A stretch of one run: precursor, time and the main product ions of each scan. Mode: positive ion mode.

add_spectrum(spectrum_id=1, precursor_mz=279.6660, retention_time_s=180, peak_list=[(116.066, 46), (120.080, 1000), (126.052, 44), (166.083, 526), (167.087, 114), (167.112, 143), (169.129, 166), (170.136, 43), (171.147, 493), (172.153, 81), (182.121, 147), (183.131, 76), (195.109, 152), (197.124, 200), (198.131, 59), (199.141, 443), (200.112, 44), (202.122, 50), (214.094, 53), (250.125, 42), (263.139, 306), (266.184, 49)])

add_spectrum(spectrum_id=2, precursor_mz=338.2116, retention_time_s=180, peak_list=[(110.071, 54), (116.070, 1000), (117.070, 71), (120.075, 66), (166.058, 228), (171.154, 55), (172.061, 62), (173.076, 67), (176.101, 55), (178.131, 69), (213.160, 71), (220.080, 137), (220.108, 103), (223.148, 99), (233.065, 56), (233.135, 57), (237.134, 564), (238.144, 73), (244.123, 111), (261.110, 99), (261.134, 106), (279.142, 126)])

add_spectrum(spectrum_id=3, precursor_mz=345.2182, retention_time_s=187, peak_list=[(110.071, 340), (116.070, 84), (178.133, 164), (183.150, 43), (206.127, 33), (223.153, 421), (224.150, 36), (229.151, 1000), (230.155, 138), (251.147, 731), (252.150, 112)])

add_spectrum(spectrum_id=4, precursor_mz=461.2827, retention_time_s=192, peak_list=[(115.085, 262), (116.068, 283), (118.084, 376), (132.099, 221), (169.132, 238), (185.169, 300), (197.125, 240), (198.124, 279), (205.100, 314), (217.129, 402), (218.135, 255), (229.152, 1000), (230.158, 291), (236.107, 219), (244.127, 381), (244.163, 240), (245.112, 483), (251.151, 407), (298.178, 236), (326.177, 338), (342.179, 424), (344.178, 576)])

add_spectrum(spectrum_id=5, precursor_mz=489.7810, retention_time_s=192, peak_list=[(116.069, 130), (173.126, 250), (198.119, 77), (201.123, 153), (226.115, 264), (228.121, 52), (229.153, 752), (230.156, 69), (243.100, 54), (263.138, 70), (312.165, 46), (323.140, 39), (326.204, 1000), (327.206, 204), (340.159, 236), (341.158, 44), (357.179, 43), (389.727, 49), (425.249, 54), (426.234, 45), (453.242, 191), (454.242, 40)])

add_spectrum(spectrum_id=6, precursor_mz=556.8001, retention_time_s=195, peak_list=[(106.050, 361), (116.070, 759), (136.073, 199), (171.147, 480), (195.111, 225), (199.108, 257), (199.142, 599), (217.128, 262), (227.101, 455), (229.150, 269), (230.115, 477), (245.127, 521), (263.140, 530), (326.205, 214), (332.142, 1000), (333.144, 181), (342.177, 424), (360.187, 828), (361.191, 249), (427.269, 188), (455.262, 400), (456.268, 150)])

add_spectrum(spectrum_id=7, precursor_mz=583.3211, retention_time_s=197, peak_list=[(110.068, 151), (116.069, 439), (169.127, 185), (183.145, 127), (184.149, 94), (185.096, 113), (199.138, 142), (201.113, 120), (203.097, 181), (215.137, 125), (229.154, 1000), (230.113, 223), (230.146, 241), (231.102, 109), (244.126, 336), (245.114, 313), (247.086, 94), (263.137, 352), (287.069, 98), (334.174, 138), (440.246, 112), (581.310, 130)])

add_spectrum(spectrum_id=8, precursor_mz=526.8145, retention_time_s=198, peak_list=[(155.086, 42), (169.129, 52), (171.142, 59), (183.150, 54), (185.129, 241), (185.160, 44), (199.141, 95), (229.100, 44), (229.153, 1000), (230.157, 120), (245.124, 52), (245.181, 51), (284.142, 46), (284.192, 124), (302.158, 46), (353.225, 48), (376.216, 75), (397.282, 69), (410.242, 42), (441.762, 48), (524.314, 42), (526.815, 234)])

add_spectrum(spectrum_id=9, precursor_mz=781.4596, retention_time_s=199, peak_list=[(183.139, 365), (211.141, 309), (215.133, 469), (217.136, 326), (229.156, 1000), (230.110, 648), (230.153, 433), (245.119, 599), (252.134, 531), (300.151, 384), (326.202, 518), (337.222, 586), (365.199, 352), (393.178, 391), (428.193, 339), (440.260, 306), (472.284, 371), (514.311, 296), (534.209, 368), (594.322, 332), (778.417, 384), (779.418, 313)])

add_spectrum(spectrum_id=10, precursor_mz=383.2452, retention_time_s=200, peak_list=[(127.092, 122), (169.130, 306), (182.076, 116), (183.140, 111), (185.160, 417), (197.125, 113), (198.119, 281), (213.158, 1000), (214.166, 306), (215.138, 278), (226.115, 287), (229.158, 351), (242.138, 128), (243.129, 298), (244.131, 334), (302.147, 146), (304.102, 124), (323.095, 131), (340.178, 219), (341.180, 118), (346.199, 161), (357.214, 479)])

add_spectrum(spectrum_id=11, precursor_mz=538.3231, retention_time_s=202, peak_list=[(169.131, 65), (183.112, 61), (183.142, 73), (186.081, 58), (211.140, 55), (214.122, 50), (215.085, 47), (215.137, 1000), (216.140, 117), (226.150, 47), (229.113, 65), (229.151, 89), (230.112, 65), (235.099, 54), (244.161, 55), (263.140, 54), (266.161, 50), (297.212, 59), (308.195, 58), (328.219, 115), (426.264, 49), (538.322, 253)])

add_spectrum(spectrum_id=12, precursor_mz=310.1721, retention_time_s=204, peak_list=[(113.114, 93), (120.082, 144), (155.155, 97), (164.058, 104), (165.078, 140), (165.101, 275), (166.081, 70), (193.095, 212), (199.106, 87), (201.123, 133), (220.164, 110), (221.092, 127), (227.116, 83), (229.121, 34), (245.168, 108), (253.163, 74), (264.160, 74), (265.922, 97), (270.259, 74), (294.162, 114), (310.171, 1000)])

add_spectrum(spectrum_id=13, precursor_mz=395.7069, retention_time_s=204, peak_list=[(116.070, 245), (120.081, 159), (166.059, 76), (172.124, 67), (201.128, 53), (214.103, 50), (217.127, 55), (220.100, 64), (229.151, 1000), (230.150, 101), (231.157, 59), (233.131, 108), (237.129, 180), (245.126, 100), (247.126, 88), (251.160, 53), (261.119, 71), (279.133, 50), (350.213, 235), (351.205, 80), (376.201, 163), (394.174, 52)])

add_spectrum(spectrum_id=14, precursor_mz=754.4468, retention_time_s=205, peak_list=[(169.132, 102), (183.146, 48), (197.126, 284), (215.138, 138), (229.153, 125), (230.111, 97), (244.128, 71), (245.111, 70), (263.136, 340), (294.184, 49), (296.192, 298), (297.194, 55), (340.152, 49), (344.175, 53), (360.189, 988), (361.188, 204), (395.266, 112), (492.316, 87), (653.358, 103), (711.956, 49), (751.366, 51), (754.450, 1000)])

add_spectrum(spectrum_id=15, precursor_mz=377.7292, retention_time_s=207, peak_list=[(116.068, 231), (118.077, 277), (155.116, 170), (169.135, 435), (175.109, 155), (183.149, 255), (195.144, 506), (197.077, 177), (201.119, 155), (207.102, 157), (220.143, 201), (223.147, 210), (229.155, 1000), (230.151, 210), (245.129, 365), (268.184, 168), (282.185, 467), (290.136, 245), (314.152, 168), (360.193, 197), (361.201, 192), (376.227, 249)])

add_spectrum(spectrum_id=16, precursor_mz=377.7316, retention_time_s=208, peak_list=[(136.084, 282), (164.082, 444), (168.148, 282), (201.125, 231), (205.128, 226), (217.116, 214), (229.147, 1000), (230.155, 991), (231.146, 214), (237.156, 218), (244.131, 278), (245.118, 479), (263.128, 239), (266.146, 299), (279.099, 244), (283.187, 235), (296.194, 235), (298.212, 252), (301.139, 231), (360.192, 444), (361.246, 218), (376.186, 239)])

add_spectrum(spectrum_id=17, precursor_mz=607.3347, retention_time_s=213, peak_list=[(183.150, 81), (185.164, 48), (211.145, 34), (213.159, 70), (217.126, 32), (229.154, 115), (230.111, 1000), (231.113, 121), (244.132, 33), (245.125, 60), (252.136, 57), (253.138, 30), (261.125, 34), (337.219, 140), (365.216, 57), (376.220, 54), (399.193, 45), (581.342, 34), (594.321, 68)])

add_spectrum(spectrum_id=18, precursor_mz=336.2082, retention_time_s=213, peak_list=[(98.054, 171), (120.078, 1000), (121.082, 145), (130.068, 249), (132.102, 693), (132.125, 133), (159.092, 173), (167.125, 191), (169.132, 181), (171.148, 659), (172.152, 179), (195.108, 325), (199.143, 699), (200.145, 177), (217.122, 241), (227.112, 127), (264.177, 127), (279.168, 215), (294.176, 179), (296.194, 319), (314.185, 233), (315.189, 137)])

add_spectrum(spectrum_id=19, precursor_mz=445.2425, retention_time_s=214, peak_list=[(116.066, 106), (136.073, 263), (137.080, 194), (155.080, 115), (173.127, 125), (201.124, 148), (217.131, 247), (229.154, 1000), (235.142, 649), (236.146, 163), (245.126, 278), (252.137, 132), (254.153, 79), (263.135, 581), (264.140, 137), (286.170, 293), (312.167, 79), (326.201, 89), (360.177, 91), (383.224, 691), (384.230, 206), (399.196, 279)])

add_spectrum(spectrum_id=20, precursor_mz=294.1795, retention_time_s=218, peak_list=[(107.058, 87), (118.078, 98), (120.081, 96), (130.068, 69), (135.090, 274), (136.089, 61), (153.099, 60), (161.067, 65), (162.065, 80), (163.084, 110), (168.074, 67), (181.100, 130), (182.096, 80), (189.066, 101), (196.142, 72), (223.128, 92), (227.078, 80), (248.168, 48), (267.157, 68), (278.117, 90), (279.194, 52), (294.175, 1000)])

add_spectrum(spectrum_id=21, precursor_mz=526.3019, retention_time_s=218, peak_list=[(116.042, 330), (116.065, 495), (120.080, 222), (165.142, 246), (183.147, 235), (187.107, 262), (211.139, 224), (215.138, 462), (229.149, 1000), (230.158, 211), (254.137, 227), (263.138, 297), (264.136, 416), (273.083, 276), (279.171, 260), (326.176, 322), (383.217, 241), (395.205, 311), (395.237, 357), (461.276, 211), (524.295, 343), (526.308, 662)])

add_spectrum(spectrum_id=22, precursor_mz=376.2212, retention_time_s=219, peak_list=[(116.073, 198), (121.081, 144), (166.082, 138), (174.091, 134), (174.129, 377), (195.074, 149), (209.126, 134), (218.085, 282), (227.173, 121), (230.146, 127), (231.147, 175), (232.161, 155), (244.160, 153), (259.142, 390), (263.138, 354), (264.057, 121), (273.008, 144), (287.140, 147), (291.092, 144), (357.174, 131), (358.206, 134), (376.217, 1000)])

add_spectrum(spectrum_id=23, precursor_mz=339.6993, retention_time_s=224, peak_list=[(116.071, 690), (117.077, 47), (173.082, 36), (183.091, 53), (184.094, 34), (184.152, 58), (185.102, 138), (194.119, 55), (195.088, 77), (197.106, 45), (212.116, 1000), (213.118, 165), (214.121, 59), (223.086, 123), (229.154, 46), (240.115, 36), (280.175, 65), (281.180, 40), (308.175, 74), (325.159, 95), (325.199, 366), (326.202, 53)])

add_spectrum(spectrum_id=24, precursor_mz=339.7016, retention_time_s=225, peak_list=[(86.096, 69), (116.043, 38), (116.068, 550), (117.052, 31), (117.072, 43), (147.064, 55), (166.058, 46), (167.080, 41), (183.106, 33), (185.109, 197), (190.123, 35), (195.088, 94), (203.097, 40), (212.115, 1000), (213.127, 153), (215.029, 43), (223.080, 48), (229.090, 36), (312.113, 33), (325.207, 310), (326.191, 60), (336.140, 36)])

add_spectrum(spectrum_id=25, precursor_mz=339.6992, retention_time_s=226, peak_list=[(86.094, 145), (103.049, 168), (111.078, 160), (116.069, 1000), (117.073, 125), (138.074, 125), (167.075, 160), (185.111, 315), (193.125, 158), (195.087, 234), (212.072, 115), (212.102, 298), (212.121, 481), (240.112, 206), (253.173, 112), (255.087, 132), (280.180, 186), (295.188, 132), (325.214, 122), (331.123, 137), (331.172, 115), (338.152, 132)])

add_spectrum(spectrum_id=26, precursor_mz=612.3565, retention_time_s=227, peak_list=[(84.074, 141), (116.070, 129), (195.087, 168), (199.143, 366), (205.099, 162), (212.148, 122), (227.103, 331), (229.123, 172), (229.153, 429), (230.115, 569), (231.110, 118), (245.076, 131), (245.113, 1000), (261.167, 144), (284.111, 118), (298.208, 229), (326.194, 151), (342.178, 285), (344.176, 335), (428.205, 130), (473.276, 171), (583.325, 129)])

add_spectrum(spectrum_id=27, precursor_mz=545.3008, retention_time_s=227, peak_list=[(104.053, 197), (116.069, 244), (155.082, 142), (171.155, 132), (173.127, 756), (200.137, 170), (201.121, 321), (229.154, 1000), (230.156, 281), (235.139, 121), (244.129, 139), (245.110, 157), (286.182, 293), (300.193, 394), (326.209, 236), (365.227, 132), (383.231, 566), (384.234, 217), (454.179, 147), (463.236, 126), (463.265, 245), (543.331, 158)])

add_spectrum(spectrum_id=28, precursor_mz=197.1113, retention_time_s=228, peak_list=[(98.058, 98), (149.081, 233), (149.108, 1000), (153.072, 435), (154.064, 368), (169.105, 399), (169.126, 724), (180.102, 270)])

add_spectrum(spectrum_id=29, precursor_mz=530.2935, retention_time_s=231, peak_list=[(116.070, 392), (188.065, 135), (191.080, 105), (213.116, 108), (214.119, 140), (227.117, 435), (229.153, 1000), (230.105, 110), (230.157, 151), (231.141, 102), (243.137, 102), (244.128, 164), (245.110, 195), (255.071, 126), (255.111, 321), (256.121, 112), (283.098, 456), (367.175, 99), (376.213, 117), (380.152, 207), (387.223, 119), (530.296, 450)])

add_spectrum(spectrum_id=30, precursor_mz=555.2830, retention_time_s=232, peak_list=[(116.069, 305), (120.078, 277), (201.126, 222), (215.140, 430), (219.116, 234), (223.101, 263), (227.105, 285), (229.152, 534), (230.118, 240), (236.136, 965), (245.183, 222), (247.148, 226), (248.149, 240), (255.170, 281), (263.138, 310), (264.134, 1000), (265.131, 252), (326.196, 271), (360.193, 232), (552.239, 470), (553.256, 399), (553.343, 312)])

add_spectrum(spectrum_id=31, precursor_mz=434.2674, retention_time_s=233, peak_list=[(86.099, 243), (117.071, 205), (118.084, 275), (120.082, 702), (132.093, 336), (166.085, 172), (169.138, 196), (195.107, 193), (197.134, 477), (199.142, 184), (211.142, 172), (219.134, 170), (222.065, 164), (227.142, 167), (257.172, 202), (279.150, 211), (295.686, 304), (296.192, 872), (297.166, 172), (322.067, 172), (395.261, 1000), (423.258, 175)])

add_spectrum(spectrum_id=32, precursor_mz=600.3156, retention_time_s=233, peak_list=[(116.056, 157), (116.068, 127), (118.086, 121), (183.146, 221), (211.140, 121), (217.132, 90), (229.149, 451), (230.112, 644), (247.115, 409), (263.137, 115), (275.109, 375), (326.199, 263), (327.206, 109), (360.191, 397), (361.190, 236), (372.159, 345), (373.171, 87), (376.214, 119), (381.276, 85), (485.251, 1000), (486.245, 146), (600.320, 309)])

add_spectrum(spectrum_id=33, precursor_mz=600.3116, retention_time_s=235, peak_list=[(86.102, 206), (116.068, 602), (183.150, 341), (211.146, 275), (229.120, 209), (229.151, 1000), (230.111, 945), (230.153, 349), (244.128, 294), (245.108, 365), (251.137, 203), (273.129, 313), (275.113, 401), (276.114, 286), (310.211, 212), (315.092, 223), (326.198, 338), (344.162, 231), (360.186, 764), (372.164, 420), (485.251, 547), (600.303, 401)])

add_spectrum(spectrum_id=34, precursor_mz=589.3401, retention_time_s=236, peak_list=[(116.072, 207), (133.087, 144), (156.080, 94), (184.073, 340), (193.100, 117), (209.049, 87), (211.149, 117), (215.137, 104), (229.153, 234), (230.112, 107), (236.141, 355), (245.125, 100), (264.112, 139), (264.136, 145), (265.135, 100), (319.144, 268), (326.210, 1000), (347.137, 224), (376.190, 98), (405.183, 101), (470.272, 95), (589.336, 93)])

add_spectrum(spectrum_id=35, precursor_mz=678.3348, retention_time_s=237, peak_list=[(183.146, 612), (211.143, 517), (212.051, 80), (212.146, 78), (215.139, 125), (223.156, 96), (229.155, 246), (230.088, 75), (230.119, 73), (240.046, 114), (244.127, 93), (258.059, 530), (325.137, 1000), (326.142, 221), (326.203, 591), (327.199, 85), (353.133, 411), (354.142, 77), (450.189, 73), (563.264, 306), (564.272, 88), (678.330, 759)])

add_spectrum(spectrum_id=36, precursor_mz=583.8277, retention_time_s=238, peak_list=[(101.067, 174), (118.085, 194), (132.101, 116), (199.103, 105), (213.156, 287), (217.135, 204), (227.099, 419), (229.156, 266), (241.154, 709), (245.113, 226), (263.132, 175), (285.122, 100), (326.174, 117), (326.206, 226), (327.174, 110), (342.182, 181), (344.181, 1000), (345.181, 382), (358.213, 100), (360.117, 124), (360.191, 505), (407.206, 103)])

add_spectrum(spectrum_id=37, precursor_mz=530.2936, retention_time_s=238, peak_list=[(84.044, 128), (86.100, 157), (110.071, 121), (116.070, 173), (118.090, 166), (167.107, 139), (215.130, 155), (227.122, 148), (228.068, 127), (229.154, 1000), (230.154, 437), (244.120, 180), (255.113, 226), (273.148, 119), (283.105, 208), (302.146, 157), (306.674, 155), (326.196, 121), (339.305, 127), (380.152, 208), (512.306, 137), (530.288, 749)])

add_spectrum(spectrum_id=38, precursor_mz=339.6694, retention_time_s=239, peak_list=[(86.101, 260), (95.023, 227), (116.070, 374), (166.127, 210), (180.058, 307), (183.107, 177), (183.151, 214), (193.122, 164), (194.135, 227), (221.117, 210), (223.110, 168), (225.041, 273), (228.097, 219), (229.089, 172), (229.148, 181), (231.119, 198), (247.158, 164), (254.094, 168), (258.060, 227), (276.189, 244), (308.148, 168), (325.134, 1000)])

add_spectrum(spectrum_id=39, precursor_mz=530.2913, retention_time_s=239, peak_list=[(116.077, 231), (120.084, 297), (155.084, 322), (211.140, 241), (212.071, 301), (215.132, 255), (217.131, 486), (227.117, 336), (229.107, 374), (229.153, 965), (244.129, 360), (246.121, 238), (255.110, 566), (256.137, 350), (283.138, 234), (291.102, 241), (326.173, 273), (348.184, 252), (360.191, 241), (446.168, 234), (511.258, 245), (530.289, 1000)])

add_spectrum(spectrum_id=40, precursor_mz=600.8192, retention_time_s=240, peak_list=[(116.071, 264), (169.130, 188), (186.127, 166), (217.131, 279), (226.113, 186), (227.097, 173), (227.147, 173), (229.150, 625), (234.100, 168), (235.146, 181), (263.138, 176), (276.113, 186), (286.177, 219), (312.146, 186), (330.115, 186), (337.229, 186), (360.185, 415), (383.163, 226), (383.227, 899), (411.224, 1000), (479.304, 206), (574.295, 286)])

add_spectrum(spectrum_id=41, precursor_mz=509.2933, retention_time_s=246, peak_list=[(132.108, 184), (171.153, 169), (173.086, 181), (173.106, 243), (195.106, 192), (200.061, 178), (229.155, 525), (245.085, 220), (263.164, 169), (281.148, 1000), (282.147, 212), (283.112, 223), (302.138, 215), (326.210, 212), (327.215, 172), (344.165, 172), (356.133, 178), (366.230, 226), (394.226, 760), (395.236, 277), (491.269, 249), (509.295, 418)])

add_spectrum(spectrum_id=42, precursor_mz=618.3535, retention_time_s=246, peak_list=[(116.076, 267), (120.081, 555), (199.176, 363), (207.113, 634), (219.078, 232), (229.065, 312), (229.086, 241), (229.152, 259), (233.169, 339), (235.105, 210), (242.181, 306), (261.153, 270), (275.205, 787), (342.200, 1000), (343.203, 222), (366.144, 243), (376.133, 360), (394.135, 200), (455.294, 230), (501.369, 207), (616.406, 267), (618.356, 420)])

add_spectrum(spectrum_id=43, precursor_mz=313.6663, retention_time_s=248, peak_list=[(86.092, 40), (116.070, 560), (160.048, 130), (161.047, 55), (178.064, 100), (183.125, 52), (183.151, 30), (188.042, 158), (189.046, 43), (200.156, 51), (206.055, 286), (207.050, 42), (211.137, 45), (217.075, 47), (273.132, 1000), (274.092, 40), (274.134, 234), (295.221, 51), (301.084, 46), (301.125, 433), (302.135, 51)])

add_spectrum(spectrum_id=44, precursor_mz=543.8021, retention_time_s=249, peak_list=[(116.069, 1000), (117.069, 136), (183.148, 157), (207.111, 200), (217.134, 170), (218.095, 194), (229.156, 551), (233.148, 241), (248.142, 143), (251.138, 147), (260.098, 134), (308.195, 160), (326.188, 208), (326.200, 228), (334.114, 155), (342.880, 128), (358.176, 130), (365.226, 221), (392.106, 155), (392.160, 179), (496.225, 138), (533.246, 153)])

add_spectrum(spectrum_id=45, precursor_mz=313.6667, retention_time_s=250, peak_list=[(116.070, 810), (160.047, 107), (162.071, 55), (178.063, 115), (179.064, 44), (183.149, 51), (184.152, 51), (188.045, 128), (189.110, 42), (195.139, 89), (198.128, 43), (200.162, 47), (205.069, 116), (206.055, 244), (217.074, 47), (238.048, 44), (273.132, 1000), (274.140, 222), (295.221, 56), (301.085, 99), (301.130, 594), (302.128, 123)])

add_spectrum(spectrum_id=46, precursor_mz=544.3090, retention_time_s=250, peak_list=[(86.095, 208), (116.068, 326), (117.072, 435), (132.096, 214), (190.097, 224), (199.121, 204), (207.110, 1000), (211.105, 197), (211.146, 384), (213.064, 204), (217.110, 275), (229.152, 772), (230.156, 303), (233.141, 265), (252.086, 211), (255.114, 201), (268.160, 279), (376.220, 228), (381.151, 211), (450.885, 218), (484.196, 224), (519.169, 235)])

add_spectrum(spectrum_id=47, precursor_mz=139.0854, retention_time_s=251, peak_list=[(109.076, 86), (120.023, 86), (121.078, 333), (139.084, 1000)])

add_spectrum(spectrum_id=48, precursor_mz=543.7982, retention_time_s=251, peak_list=[(116.070, 1000), (117.075, 92), (183.144, 68), (211.141, 57), (215.138, 34), (217.129, 34), (229.152, 325), (230.116, 33), (233.139, 179), (245.114, 40), (261.134, 81), (312.187, 47), (358.196, 39), (386.158, 41), (420.161, 32), (473.223, 31), (473.270, 66), (533.245, 48)])

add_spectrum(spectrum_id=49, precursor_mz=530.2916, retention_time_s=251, peak_list=[(86.081, 145), (155.072, 232), (173.132, 145), (174.043, 176), (177.127, 145), (183.157, 247), (216.101, 147), (223.104, 153), (225.113, 150), (229.151, 731), (246.148, 142), (264.045, 158), (264.161, 153), (265.141, 171), (316.181, 221), (319.188, 274), (339.184, 161), (370.220, 179), (383.006, 226), (406.447, 187), (439.180, 145), (530.296, 1000)])

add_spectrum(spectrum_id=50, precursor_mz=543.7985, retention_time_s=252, peak_list=[(116.070, 1000), (120.085, 39), (199.063, 41), (211.140, 76), (217.134, 42), (218.085, 44), (229.082, 38), (229.152, 231), (230.160, 77), (233.132, 78), (234.141, 49), (239.145, 76), (246.121, 46), (247.143, 40), (261.130, 74), (271.110, 41), (316.065, 39), (327.163, 38), (358.174, 75), (475.288, 51), (505.247, 140), (528.774, 39)])

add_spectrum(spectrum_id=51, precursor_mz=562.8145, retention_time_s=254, peak_list=[(116.068, 245), (171.147, 294), (175.084, 164), (193.098, 164), (199.141, 743), (217.112, 186), (221.091, 274), (229.118, 169), (229.151, 248), (230.109, 211), (244.131, 274), (251.173, 223), (255.142, 172), (326.172, 213), (339.174, 159), (342.178, 189), (344.171, 1000), (346.193, 181), (455.238, 164), (472.291, 218), (511.281, 223), (512.287, 184)])

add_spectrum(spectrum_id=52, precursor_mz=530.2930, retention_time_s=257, peak_list=[(84.043, 261), (155.074, 224), (181.100, 217), (183.106, 298), (189.120, 190), (201.113, 203), (207.125, 247), (229.141, 909), (245.116, 220), (255.111, 501), (281.088, 183), (299.131, 197), (309.170, 268), (333.170, 203), (354.137, 203), (366.161, 186), (377.202, 193), (397.241, 207), (436.269, 200), (513.280, 190), (528.245, 207), (530.292, 1000)])

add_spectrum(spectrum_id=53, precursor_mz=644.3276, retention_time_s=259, peak_list=[(183.143, 55), (211.143, 66), (229.113, 90), (229.151, 1000), (230.158, 176), (231.106, 71), (255.115, 142), (257.150, 172), (283.109, 115), (285.137, 112), (340.183, 150), (341.187, 137), (342.216, 51), (344.167, 72), (360.182, 77), (361.194, 58), (380.152, 70), (388.193, 77), (416.192, 146), (493.238, 70), (596.337, 55), (642.352, 53)])

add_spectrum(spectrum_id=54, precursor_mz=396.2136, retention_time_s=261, peak_list=[(120.078, 124), (132.103, 137), (159.134, 167), (184.153, 126), (198.135, 139), (203.091, 131), (205.134, 152), (207.086, 144), (211.140, 116), (222.071, 119), (229.113, 152), (229.156, 1000), (233.134, 147), (237.123, 155), (259.118, 126), (261.136, 247), (316.127, 126), (325.127, 345), (353.131, 232), (355.143, 129), (394.147, 126), (394.179, 283)])

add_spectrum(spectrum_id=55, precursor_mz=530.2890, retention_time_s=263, peak_list=[(105.033, 115), (113.111, 134), (118.082, 102), (155.080, 90), (172.960, 89), (183.145, 97), (185.116, 92), (188.036, 92), (200.067, 102), (206.055, 115), (218.112, 104), (229.153, 1000), (230.150, 132), (242.163, 102), (243.146, 101), (261.105, 97), (311.114, 101), (313.053, 92), (353.239, 102), (368.221, 125), (395.082, 123), (530.295, 443)])

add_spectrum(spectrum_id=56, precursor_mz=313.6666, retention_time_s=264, peak_list=[(86.097, 32), (116.070, 1000), (121.067, 32), (183.142, 44), (183.153, 55), (185.109, 30), (188.046, 72), (205.073, 63), (206.057, 96), (212.151, 40), (231.087, 40), (231.122, 107), (245.067, 52), (273.134, 777), (274.101, 34), (274.137, 106), (301.129, 430), (302.132, 131), (310.162, 31)])

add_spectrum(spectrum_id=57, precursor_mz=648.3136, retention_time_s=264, peak_list=[(157.098, 55), (187.149, 72), (195.107, 65), (210.080, 60), (229.137, 69), (229.156, 54), (230.113, 65), (233.064, 51), (251.127, 57), (312.169, 58), (341.116, 74), (386.080, 52), (410.109, 53), (439.150, 83), (471.217, 48), (505.237, 62), (551.251, 71), (552.273, 78), (574.352, 76), (638.306, 47), (645.409, 67), (648.314, 1000)])

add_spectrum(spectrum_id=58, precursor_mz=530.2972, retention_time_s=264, peak_list=[(87.027, 184), (109.020, 219), (116.068, 212), (133.085, 208), (147.074, 250), (177.100, 184), (183.156, 194), (229.152, 1000), (230.156, 236), (244.129, 181), (245.128, 205), (250.136, 229), (267.080, 219), (279.095, 205), (292.092, 181), (302.143, 389), (317.983, 229), (347.672, 188), (382.348, 184), (434.210, 184), (528.274, 184), (530.295, 760)])

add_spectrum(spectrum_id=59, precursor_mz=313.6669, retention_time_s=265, peak_list=[(86.092, 131), (108.110, 99), (116.070, 1000), (155.102, 105), (160.049, 117), (183.142, 133), (188.042, 153), (200.143, 95), (205.067, 278), (211.143, 107), (217.076, 179), (217.129, 93), (229.146, 95), (231.125, 181), (258.197, 107), (259.243, 121), (271.260, 137), (273.133, 512), (277.197, 79), (301.099, 135), (301.127, 431), (310.077, 89)])

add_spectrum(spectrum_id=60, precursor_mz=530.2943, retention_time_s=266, peak_list=[(87.043, 132), (98.065, 132), (117.074, 103), (120.084, 148), (132.108, 117), (155.071, 107), (173.127, 119), (174.128, 121), (177.099, 132), (187.063, 125), (213.122, 111), (219.131, 109), (229.152, 1000), (230.140, 198), (246.118, 105), (255.154, 134), (263.137, 283), (297.180, 132), (299.106, 136), (354.240, 109), (398.236, 202), (483.029, 130)])

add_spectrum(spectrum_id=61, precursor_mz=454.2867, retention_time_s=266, peak_list=[(120.079, 235), (161.091, 732), (227.171, 605), (229.066, 196), (233.168, 1000), (243.068, 217), (259.083, 188), (261.158, 652), (263.134, 177), (270.145, 177), (274.187, 203), (285.089, 181), (295.146, 228), (304.141, 207), (308.152, 199), (314.147, 177), (337.144, 246), (343.237, 181), (349.162, 174), (374.236, 793), (408.254, 188), (421.232, 207)])

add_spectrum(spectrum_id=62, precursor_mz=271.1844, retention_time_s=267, peak_list=[(86.098, 89), (111.086, 133), (211.141, 92), (215.087, 70), (218.145, 126), (271.186, 1000)])

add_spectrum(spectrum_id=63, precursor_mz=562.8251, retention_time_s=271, peak_list=[(151.060, 288), (171.143, 354), (172.151, 278), (189.114, 335), (199.104, 321), (199.145, 1000), (209.088, 335), (217.131, 344), (221.036, 292), (227.093, 425), (229.158, 292), (244.128, 288), (254.169, 297), (261.125, 292), (278.114, 439), (309.218, 373), (342.186, 717), (343.179, 566), (344.178, 703), (456.263, 425), (473.269, 325), (554.324, 321)])

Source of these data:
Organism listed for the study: Staphylococcus
Acquired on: maXis
Setting: healthy human skin isolate
Material: bacterial culture supernatant extract
Medium: Tryptic Soy Broth
Extract: methanol
Study: Staphylococcus healthy skin isolates
Accession: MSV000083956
